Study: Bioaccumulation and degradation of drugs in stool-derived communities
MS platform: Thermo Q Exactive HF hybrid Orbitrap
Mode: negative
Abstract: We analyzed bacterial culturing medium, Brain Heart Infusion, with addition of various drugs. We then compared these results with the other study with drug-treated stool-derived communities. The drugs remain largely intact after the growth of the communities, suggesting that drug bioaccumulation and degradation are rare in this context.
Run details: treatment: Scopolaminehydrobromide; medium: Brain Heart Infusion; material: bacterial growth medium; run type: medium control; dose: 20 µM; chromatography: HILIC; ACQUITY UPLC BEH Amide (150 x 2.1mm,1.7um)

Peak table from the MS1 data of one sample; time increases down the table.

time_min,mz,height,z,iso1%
0.48,198.059,2.8e5,-,-
0.48,152.071,2.7e5,-,-
0.48,274.109,1.7e5,-,-
0.48,291.106,1.6e5,-,-
0.49,138.055,1.0e6,-,-
0.49,313.177,9.7e5,-,-
0.49,276.124,7.3e5,-,-
0.49,194.082,4.2e5,-,-
0.49,112.040,3.8e5,-,-
0.49,262.109,3.6e5,-,-
0.49,158.064,3.3e5,-,-
0.49,170.118,2.7e5,-,-
0.49,171.066,2.2e5,-,-
0.49,154.050,2.2e5,-,-
0.49,284.114,1.8e5,-,-
0.49,246.955,1.5e5,-,-
0.49,159.102,1.4e6,-,-
0.49,226.108,7.9e5,1,13
0.49,115.039,5.8e5,-,-
0.49,260.096,5.1e5,-,-
0.49,182.118,3.2e5,-,-
0.49,256.098,2.6e5,-,-
0.49,206.064,2.5e5,-,-
0.49,285.071,2.3e5,-,-
0.49,325.176,2.2e5,-,-
0.49,169.050,2.1e5,-,-
0.49,258.051,2.0e5,-,-
0.49,251.140,1.5e5,-,-
0.49,169.011,1.4e5,-,-
0.49,272.129,1.3e5,-,-
0.50,214.145,1.1e6,1,10
0.50,401.193,7.1e5,-,-
0.50,341.021,5.4e5,-,-
0.50,300.018,4.6e5,-,-
0.50,128.107,3.5e5,-,-
0.50,325.966,2.9e5,-,-
0.50,380.157,2.6e5,-,-
0.50,186.041,2.4e5,-,-
0.50,157.086,2.1e5,-,-
0.50,500.262,2.0e5,-,-
0.50,327.963,1.7e5,-,-
0.50,336.068,1.6e5,-,-
0.50,415.245,1.4e5,-,-
0.50,183.066,1.3e5,-,-
0.51,268.080,1.0e6,1,12
0.51,157.106,7.9e5,-,-
0.51,190.087,7.0e5,-,-
0.51,145.086,5.3e5,-,-
0.51,283.076,4.1e5,-,-
0.51,423.176,2.7e5,-,-
0.51,242.082,2.6e5,-,-
0.51,353.101,2.3e5,-,-
0.51,168.102,2.0e5,-,-
0.51,125.060,1.8e5,-,-
0.51,332.136,1.7e5,-,-
0.51,413.154,1.5e5,-,-
0.51,139.039,1.3e5,-,-
0.51,239.140,1.2e6,1,13
0.51,401.230,7.1e5,1,20
0.51,262.145,6.8e5,1,18
0.51,212.093,4.9e5,-,-
0.51,299.919,2.9e5,-,-
0.51,239.997,2.5e5,-,-
0.51,236.105,2.1e5,-,-
0.51,156.138,2.0e5,-,-
0.51,201.090,1.5e5,-,-
0.52,98.024,1.5e6,-,-
0.52,172.061,1.2e6,-,-
0.52,162.055,1.1e6,-,-
0.52,285.146,8.2e5,1,14
0.52,156.012,8.0e5,-,-
0.52,153.022,6.1e5,-,-
0.52,387.214,3.7e5,-,-
0.52,314.122,3.5e5,-,-
0.52,130.032,2.7e5,-,-
0.52,248.093,2.6e5,-,-
0.52,387.178,2.5e5,-,-
0.52,268.117,2.4e5,-,-
0.52,194.045,2.3e5,-,-
0.52,181.061,1.9e5,-,-
0.52,341.136,1.9e5,-,-
0.52,347.161,1.8e5,-,-
0.52,114.092,1.7e5,-,-
0.52,237.124,1.7e5,-,-
0.52,162.982,1.4e5,-,-
0.52,311.169,1.3e5,-,-
0.52,188.998,1.3e5,-,-
0.53,153.066,1.5e6,-,-
0.53,343.049,9.1e5,-,-
0.53,225.124,9.0e5,1,14
0.53,244.098,6.2e5,-,-
0.53,157.050,5.8e5,-,-
0.53,194.996,5.0e5,-,-
0.53,370.068,3.1e5,-,-
0.53,201.113,2.9e5,-,-
0.53,138.019,2.7e5,-,-
0.53,231.160,2.6e5,-,-
0.53,269.187,2.5e5,-,-
0.53,256.119,2.2e5,-,-
0.53,213.994,2.2e5,-,-
0.53,269.060,2.2e5,-,-
0.53,254.103,2.2e5,-,-
0.53,248.129,2.1e5,-,-
0.53,267.135,2.0e5,-,-
0.53,272.114,1.9e5,-,-
0.53,327.005,1.8e5,-,-
0.53,250.120,1.8e5,-,-
0.53,321.018,1.7e5,-,-
0.53,331.133,1.6e5,-,-
0.53,319.039,1.3e5,-,-
0.53,319.002,1.3e5,-,-
0.53,196.098,1.3e5,-,-
0.53,333.146,1.3e5,-,-
0.54,127.039,1.5e6,-,-
0.54,128.948,9.8e5,-,-
0.54,255.171,5.3e5,1,20
0.54,199.058,4.8e5,-,-
0.54,93.034,3.9e5,-,-
0.54,259.191,3.7e5,-,-
0.54,178.050,3.2e5,-,-
0.54,119.975,2.9e5,-,-
0.54,143.034,2.8e5,-,-
0.54,216.088,2.4e5,-,-
0.54,388.224,2.2e5,-,-
0.54,199.097,2.0e5,-,-
0.54,241.119,1.9e5,-,-
0.54,80.964,1.4e5,-,-
0.54,79.956,1.4e5,-,-
0.54,187.097,1.4e6,-,-
0.54,354.240,8.3e5,1,23
0.54,129.018,8.2e5,-,-
0.54,139.003,8.1e5,-,-
0.54,110.024,5.3e5,-,-
0.54,152.035,4.4e5,-,-
0.54,177.040,4.4e5,-,-
0.54,214.072,4.3e5,-,-
0.54,230.996,3.9e5,-,-
0.54,253.002,3.8e5,-,-
0.54,253.119,2.7e5,-,-
0.54,271.999,2.4e5,-,-
0.54,292.119,2.1e5,-,-
0.54,464.163,1.9e5,-,-
0.54,157.067,1.8e5,-,-
0.54,396.214,1.7e5,-,-
0.54,352.188,1.7e5,-,-
0.54,230.140,1.6e5,-,-
0.54,179.071,1.4e5,-,-
0.54,341.208,1.3e5,-,-
0.54,466.160,1.3e5,-,-
0.55,238.108,1.3e6,-,-
0.55,271.130,8.4e5,1,15
0.55,224.093,4.8e5,-,-
0.55,283.130,3.8e5,-,-
0.55,512.148,3.2e5,-,-
0.55,269.114,3.0e5,-,-
0.55,329.234,2.9e5,-,-
0.55,340.224,2.5e5,-,-
0.55,232.101,2.3e5,-,-
0.55,302.140,1.7e5,-,-
0.55,290.104,1.7e5,-,-
0.55,202.929,1.7e5,-,-
0.55,355.092,1.5e5,-,-
0.55,188.986,1.4e5,-,-
0.55,99.925,1.4e5,-,-
0.55,182.045,1.4e5,-,-
0.55,97.065,1.3e5,-,-
0.55,203.073,1.3e5,-,-
0.56,124.040,4.0e5,-,-
0.56,309.146,3.2e5,-,-
0.56,188.897,3.0e5,-,-
0.56,358.166,2.3e5,-,-
0.56,241.156,2.1e5,-,-
0.56,299.198,2.1e5,-,-
0.56,139.006,2.0e5,-,-
0.56,190.894,1.9e5,-,-
0.56,223.109,1.9e5,-,-
0.56,396.251,1.4e5,-,-
0.56,211.108,1.4e5,-,-
0.56,126.019,8.1e5,-,-
0.56,173.081,7.4e5,-,-
0.56,330.135,6.2e5,-,-
0.56,71.013,3.6e5,-,-
0.56,355.128,3.1e5,-,-
0.56,143.071,2.1e5,-,-
0.56,245.093,2.1e5,-,-
0.56,297.145,2.0e5,-,-
0.56,252.948,1.7e5,-,-
0.56,322.177,1.7e5,-,-
0.56,271.109,1.6e5,-,-
0.56,385.160,1.5e5,-,-
0.56,266.016,1.3e5,-,-
0.57,95.024,9.5e5,-,-
0.57,285.182,7.4e5,1,16
0.57,242.013,6.1e5,-,-
0.57,250.109,4.9e5,-,-
0.57,309.125,2.0e5,-,-
0.57,274.109,1.7e5,-,-
0.57,278.140,1.5e5,-,-
0.57,182.028,1.3e5,-,-
0.58,228.124,7.9e5,1,10
0.58,167.034,7.5e5,-,-
0.58,153.030,7.2e5,-,-
0.58,275.140,3.9e5,-,-
0.58,185.042,3.4e5,-,-
0.58,421.187,2.7e5,-,-
0.58,321.148,1.7e5,-,-
0.58,437.291,1.7e5,-,-
0.58,258.098,1.7e5,-,-
0.58,109.040,1.6e5,-,-
0.58,167.931,1.5e5,-,-
0.58,249.007,1.3e5,-,-
0.58,305.151,1.3e5,-,-
0.58,197.045,7.3e5,-,-
0.58,216.980,5.0e5,-,-
0.58,112.963,2.4e5,-,-
0.58,257.984,2.3e5,-,-
0.58,147.044,1.9e5,-,-
0.58,289.156,1.8e5,-,-
0.58,239.112,1.6e5,-,-
0.58,224.056,1.5e5,-,-
0.58,319.166,1.3e5,-,-
0.59,61.987,1.0e6,-,-
0.59,182.009,6.9e5,-,-
0.59,159.066,5.3e5,-,-
0.59,174.059,4.5e5,-,-
0.59,205.073,4.1e5,-,-
0.59,273.088,3.6e5,-,-
0.59,207.051,2.9e5,-,-
0.59,317.172,2.8e5,-,-
0.59,278.103,1.7e5,-,-
0.59,179.046,1.7e5,-,-
0.59,341.111,1.7e5,-,-
0.59,131.046,1.7e5,-,-
0.59,275.039,1.6e5,-,-
0.59,189.057,1.6e5,-,-
0.59,329.172,1.5e5,-,-
0.59,326.209,1.4e5,-,-
0.60,260.970,1.0e6,-,-
0.60,271.167,9.6e5,1,15
0.60,230.082,4.5e5,-,-
0.60,279.109,4.0e5,-,-
0.60,249.153,3.3e5,-,-
0.60,199.072,2.9e5,-,-
0.60,274.093,2.9e5,-,-
0.60,128.071,2.6e5,-,-
0.60,143.051,2.2e5,-,-
0.60,199.978,2.0e5,-,-
0.60,184.043,2.0e5,-,-
0.60,301.091,1.9e5,-,-
0.60,333.028,1.7e5,-,-
0.60,197.022,1.7e5,-,-
0.60,227.104,1.6e5,-,-
0.60,245.007,1.5e5,-,-
0.60,250.942,1.5e5,-,-
0.60,205.029,1.4e5,-,-
0.61,255.129,1.5e6,-,-
0.61,142.032,1.1e6,-,-
0.61,229.033,9.5e5,-,-
0.61,257.114,7.7e5,1,13
0.61,323.099,6.9e5,-,-
0.61,220.098,6.7e5,1,16
0.61,228.033,5.0e5,-,-
0.61,244.029,2.9e5,-,-
0.61,301.974,2.8e5,-,-
0.61,202.072,2.6e5,-,-
0.61,262.109,2.6e5,-,-
0.61,180.030,2.4e5,-,-
0.61,339.156,2.3e5,-,-
0.61,421.162,2.1e5,-,-
0.61,334.151,1.8e5,-,-
0.61,345.081,1.7e5,-,-
0.61,157.011,1.3e5,-,-
0.61,289.974,1.3e5,-,-
0.61,305.114,1.4e6,1,14
0.61,186.023,1.3e6,1,6
0.61,295.086,4.5e5,-,-
0.61,303.156,4.4e5,-,-
0.61,127.000,2.8e5,-,-
0.61,451.293,2.7e5,-,-
0.61,216.124,2.2e5,-,-
0.61,123.019,2.1e5,-,-
0.61,245.096,2.1e5,-,-
0.61,168.066,1.8e5,-,-
0.61,264.019,1.7e5,-,-
0.61,371.144,1.7e5,-,-
0.61,175.097,1.5e5,-,-
0.61,209.082,1.3e5,-,-
0.62,202.964,5.1e5,-,-
0.62,171.027,4.1e5,-,-
0.62,198.077,3.7e5,-,-
0.62,108.045,2.6e5,-,-
0.62,185.962,2.5e5,-,-
0.62,111.957,1.5e5,-,-
0.62,295.130,1.4e5,-,-
0.63,257.151,1.1e6,1,15
0.63,180.981,4.0e5,-,-
0.63,212.038,2.7e5,-,-
0.63,78.985,2.4e5,-,-
0.63,283.166,2.4e5,-,-
0.63,241.029,2.0e5,-,-
0.63,331.178,1.6e5,-,-
0.63,125.024,4.4e5,-,-
0.63,206.997,3.9e5,-,-
0.63,240.086,2.4e5,-,-
0.63,288.109,2.2e5,-,-
0.63,345.203,1.8e5,-,-
0.63,95.934,1.3e5,-,-
0.64,257.076,2.1e5,-,-
0.64,318.028,1.9e5,-,-
0.64,445.195,1.5e5,-,-
0.64,236.831,1.5e5,-,-
0.65,139.051,8.8e5,-,-
0.65,144.045,8.7e5,-,-
0.65,178.965,3.1e5,-,-
0.65,349.137,2.5e5,-,-
0.65,286.091,2.2e5,-,-
0.66,320.146,1.3e6,-,-
0.66,334.162,5.0e5,-,-
0.66,352.009,3.3e5,-,-
0.66,235.093,3.3e5,-,-
0.66,139.039,1.9e5,-,-
0.66,394.141,1.8e5,-,-
0.66,334.126,1.7e5,-,-
0.66,208.856,1.6e5,-,-
0.66,185.865,1.3e5,-,-
0.66,189.858,1.1e6,-,-
0.66,322.105,1.7e5,-,-
0.66,265.847,1.4e5,-,-
0.67,131.034,1.2e6,-,-
0.67,145.050,8.6e5,-,-
0.67,306.131,4.2e5,-,-
0.67,366.152,4.0e5,-,-
0.67,263.850,3.7e5,-,-
0.67,186.897,3.1e5,-,-
0.67,404.105,2.0e5,-,-
0.67,191.855,1.7e5,-,-
0.67,315.099,1.5e5,-,-
0.67,129.975,1.3e5,-,-
0.68,248.922,1.1e6,-,-
0.68,168.886,8.2e5,-,-
0.68,290.869,6.9e5,-,-
0.68,224.909,5.8e5,-,-
0.68,207.918,5.3e5,-,-
0.68,212.884,5.0e5,-,-
0.68,122.893,2.8e5,-,-
0.68,141.055,2.1e5,-,-
0.68,149.912,1.5e5,-,-
0.68,167.931,1.5e5,-,-
0.68,308.966,1.4e5,-,-
0.68,60.475,1.4e5,-,-
0.68,124.040,1.4e6,-,-
0.68,257.819,1.8e5,-,-
0.68,364.173,1.4e5,-,-
0.68,431.215,1.4e5,-,-
0.69,195.935,5.1e5,-,-
0.69,102.985,5.1e5,-,-
0.69,103.919,3.0e5,-,-
0.69,195.953,2.8e5,-,-
0.69,162.939,2.7e5,-,-
0.69,204.070,2.4e5,-,-
0.69,240.902,2.4e5,-,-
0.69,244.119,1.8e5,-,-
0.69,231.081,1.3e5,-,-
0.70,239.904,1.2e6,-,-
0.70,114.055,1.1e6,-,-
0.70,149.027,9.4e5,-,-
0.70,264.088,4.7e5,-,-
0.70,320.110,4.4e5,-,-
0.70,245.895,4.3e5,-,-
0.70,232.028,3.7e5,-,-
0.70,272.093,3.4e5,-,-
0.70,121.076,3.0e5,-,-
0.70,292.896,2.6e5,-,-
0.70,293.097,2.0e5,-,-
0.70,172.007,1.9e5,-,-
0.70,184.007,1.8e5,-,-
0.70,249.922,1.8e5,-,-
0.70,368.146,1.7e5,-,-
0.70,163.928,1.6e5,-,-
0.70,60.474,1.5e5,-,-
0.70,337.957,1.3e5,-,-
0.70,140.071,1.3e5,-,-
0.70,239.067,1.2e6,1,12
0.70,337.993,4.8e5,-,-
0.70,221.078,3.5e5,-,-
0.70,153.019,3.1e5,-,-
0.70,349.116,2.6e5,-,-
0.70,388.136,2.6e5,-,-
0.70,213.916,2.4e5,-,-
0.70,351.918,2.0e5,-,-
0.70,272.076,2.0e5,-,-
0.70,243.060,1.9e5,-,-
0.70,343.126,1.5e5,-,-
0.70,124.983,1.3e5,-,-
0.71,278.068,2.7e5,-,-
0.71,194.093,2.6e5,-,-
0.71,170.884,2.6e5,-,-
0.72,265.104,8.7e5,1,12
0.72,168.041,4.5e5,-,-
0.72,269.078,2.6e5,-,-
